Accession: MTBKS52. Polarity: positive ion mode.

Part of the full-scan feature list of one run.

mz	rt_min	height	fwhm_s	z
186.955	3.69	2.7e1	8	-
145.927	3.70	1.5e1	13	-
115.965	3.70	1.1e1	15	-
100.509	3.70	1.1e1	12	-
773.197	3.70	2.3e1	4	-
110.017	3.70	1.1e1	9	-
113.963	3.71	4.8e1	5	-
114.975	3.72	1.6e1	7	-
111.017	3.75	3.3e1	5	-
130.966	3.75	6.4e1	51	-
141.959	3.75	3.9e1	25	-
186.953	3.77	3.1e1	9	-
143.960	3.77	1.0e1	4	-
265.156	3.78	5.0e1	3	-
128.953	3.79	5.6e1	15	-
117.936	3.81	1.2e1	8	-
597.148	3.81	3.3e1	5	-
318.039	3.81	1.4e1	4	-
604.135	3.81	1.3e1	4	-
579.122	3.83	4.1e1	4	-
177.051	3.83	1.8e1	4	-
727.196	3.84	3.6e1	2	-
159.963	3.84	1.4e1	4	-
406.160	3.85	3.6e1	5	-
318.028	3.86	1.5e1	4	-
634.060	3.86	6.7e1	4	-
1161.274	3.86	4.4e1	6	-
1215.189	3.86	3.2e1	2	-
579.132	3.87	5.1e1	4	-
563.130	3.88	6.5e1	7	-
1199.194	3.88	1.9e1	2	-
189.128	3.88	1.4e1	2	-
310.040	3.89	1.6e1	3	-
112.953	3.90	1.3e1	6	-
723.091	3.91	6.4e1	3	-
141.961	3.91	3.8e1	6	-
186.958	3.92	2.5e1	4	-
209.153	3.92	4.7e1	3	-
667.073	3.92	2.9e1	5	-
773.212	3.92	1.2e1	4	-
627.146	3.93	5.7e1	3	-
447.093	3.93	2.8e1	3	-
1273.208	3.93	1.6e1	3	-
628.168	3.93	1.5e1	3	-
544.016	3.93	1.4e1	5	-
610.911	3.94	3.1e1	3	-
625.140	3.94	2.4e1	3	-
545.032	3.95	2.6e1	3	-
128.951	3.98	4.4e1	5	-
291.172	3.99	3.0e1	3	-
114.970	3.99	1.5e1	8	-
435.975	4.00	4.4e1	5	-
112.953	4.01	1.3e1	9	-
207.133	4.03	2.1e1	3	-
353.049	4.03	4.9e1	5	-
128.954	4.03	4.4e1	10	-
652.801	4.03	4.3e1	3	2
171.988	4.03	1.2e1	6	-
158.002	4.04	1.7e1	7	-
127.075	4.04	1.4e1	3	-
664.062	4.06	1.9e1	3	-
587.140	4.07	6.8e1	5	-
451.126	4.07	3.1e1	5	-
547.141	4.08	6.1e1	3	-
434.015	4.08	5.6e1	4	-
434.007	4.09	3.8e1	4	-
111.981	4.09	1.9e1	6	-
787.215	4.10	4.5e1	5	-
141.958	4.10	3.1e1	2	-
1069.134	4.10	1.6e1	4	-
1068.107	4.10	1.4e1	4	-
130.965	4.11	5.6e1	24	-
111.020	4.11	2.9e1	12	-
110.014	4.11	1.1e1	8	-
612.164	4.12	2.8e1	7	-
186.961	4.12	2.5e1	5	-
471.097	4.13	3.4e1	3	-
159.964	4.13	1.3e1	8	-
773.195	4.16	4.1e1	4	1
1151.278	4.17	3.8e1	3	-
592.103	4.17	3.3e1	3	-
665.063	4.17	2.1e1	4	-
330.551	4.17	1.9e1	4	-
145.933	4.17	1.3e1	3	-
619.075	4.18	4.9e1	5	-
303.142	4.19	2.3e1	4	-
112.018	4.19	1.8e1	9	-
181.050	4.20	3.9e1	3	-
114.969	4.20	1.2e1	6	-
115.966	4.21	1.4e1	6	-
145.934	4.26	1.2e1	5	-
1213.327	4.29	2.6e1	4	-
1836.361	4.29	1.6e1	3	-
1211.289	4.30	4.9e1	3	1
529.037	4.30	3.6e1	5	-
1189.307	4.30	2.9e1	2	-
651.087	4.30	5.4e1	4	-
633.119	4.30	2.8e1	3	-
325.042	4.30	2.6e1	6	-
945.141	4.30	1.4e1	2	-
154.994	4.35	1.1e1	4	-
100.507	4.35	1.4e1	5	-
111.018	4.37	3.2e1	8	-
186.951	4.37	2.9e1	4	-
112.016	4.37	1.5e1	3	-
756.196	4.40	7.1e1	3	-
611.158	4.40	2.4e1	7	-
665.091	4.41	2.1e1	4	-
202.093	4.41	1.7e1	3	-
664.080	4.41	2.6e1	3	-
171.992	4.41	1.0e1	4	-
819.197	4.42	5.6e1	4	-
676.094	4.42	1.3e1	5	-
464.118	4.43	5.2e1	4	-
841.111	4.43	4.1e1	4	-
623.120	4.43	2.5e1	3	-
652.102	4.43	1.9e1	3	-
1305.282	4.43	1.4e1	3	-
624.164	4.44	4.8e1	4	-
803.196	4.44	1.6e1	5	-
579.164	4.45	5.1e1	3	-
580.159	4.45	2.0e1	3	-
577.146	4.45	1.7e1	6	-
611.143	4.48	1.8e1	5	-
496.207	4.49	2.2e1	3	-
111.985	4.49	1.5e1	5	-
115.962	4.49	1.4e1	3	-
128.951	4.50	4.8e1	12	-
186.957	4.50	4.0e1	15	-
771.211	4.51	3.4e1	3	-
112.016	4.51	2.1e1	11	-
110.017	4.51	1.5e1	32	-
737.081	4.52	1.7e1	5	-
130.967	4.52	6.2e1	23	-
358.306	4.53	1.1e1	3	-
715.127	4.54	5.5e1	3	-
158.000	4.54	1.7e1	3	-
279.170	4.55	6.3e1	2	1
113.964	4.56	5.9e1	21	-
496.218	4.57	2.0e1	4	-
423.125	4.57	1.9e1	3	-
141.959	4.60	4.5e1	23	-
788.198	4.60	2.1e1	3	-
182.976	4.60	1.0e1	4	-
100.504	4.61	1.4e1	3	-
158.002	4.63	1.8e1	4	-
461.769	4.63	1.3e1	4	-
163.128	4.63	2.4e1	3	-
669.159	4.65	5.0e1	4	-
233.076	4.65	1.6e1	4	-
554.214	4.65	1.1e1	4	-
520.194	4.66	6.1e1	4	-
358.141	4.66	4.9e1	4	-
593.146	4.66	4.4e1	4	-
625.176	4.66	3.7e1	7	-
597.176	4.67	1.1e1	7	-
130.969	4.68	4.9e1	7	-
787.204	4.68	7.1e1	5	-
577.146	4.68	2.7e1	8	-
165.054	4.69	4.6e1	3	-
540.234	4.69	2.2e1	5	-
182.968	4.71	1.2e1	6	-
465.117	4.73	2.0e1	3	-
115.969	4.73	1.2e1	6	-
186.957	4.74	3.7e1	11	-
171.996	4.74	1.1e1	6	-
112.959	4.74	2.2e1	5	-
451.124	4.75	1.5e1	3	-
339.073	4.76	4.4e1	4	-
112.014	4.76	1.6e1	4	-
321.056	4.77	5.9e1	3	-
337.051	4.77	1.0e1	4	-
595.167	4.78	3.7e1	4	-
186.957	4.79	3.2e1	8	-
578.153	4.79	1.2e1	5	-
159.965	4.81	1.3e1	5	-
787.199	4.82	1.3e1	5	-
145.933	4.84	1.6e1	4	-
141.956	4.85	3.2e1	9	-
827.668	4.85	1.0e1	5	-
823.201	4.85	5.5e1	2	-
169.974	4.85	1.4e1	6	-
678.082	4.86	3.3e1	4	-
764.181	4.86	1.9e1	2	-
177.051	4.87	6.3e1	3	-
112.015	4.87	1.9e1	4	-
1572.395	4.87	1.5e1	3	-
1625.290	4.87	1.4e1	4	-
413.571	4.87	1.1e1	4	-
1595.345	4.88	3.2e1	5	-
798.165	4.88	3.0e1	4	-
809.149	4.88	2.3e1	4	-
787.185	4.88	1.5e1	4	-
1535.326	4.88	1.3e1	3	-
826.137	4.89	4.4e1	3	-
648.070	4.89	4.3e1	4	-
827.150	4.89	3.2e1	4	-
786.202	4.89	1.8e1	2	-
1597.354	4.89	1.2e1	4	-
596.156	4.89	1.1e1	3	-
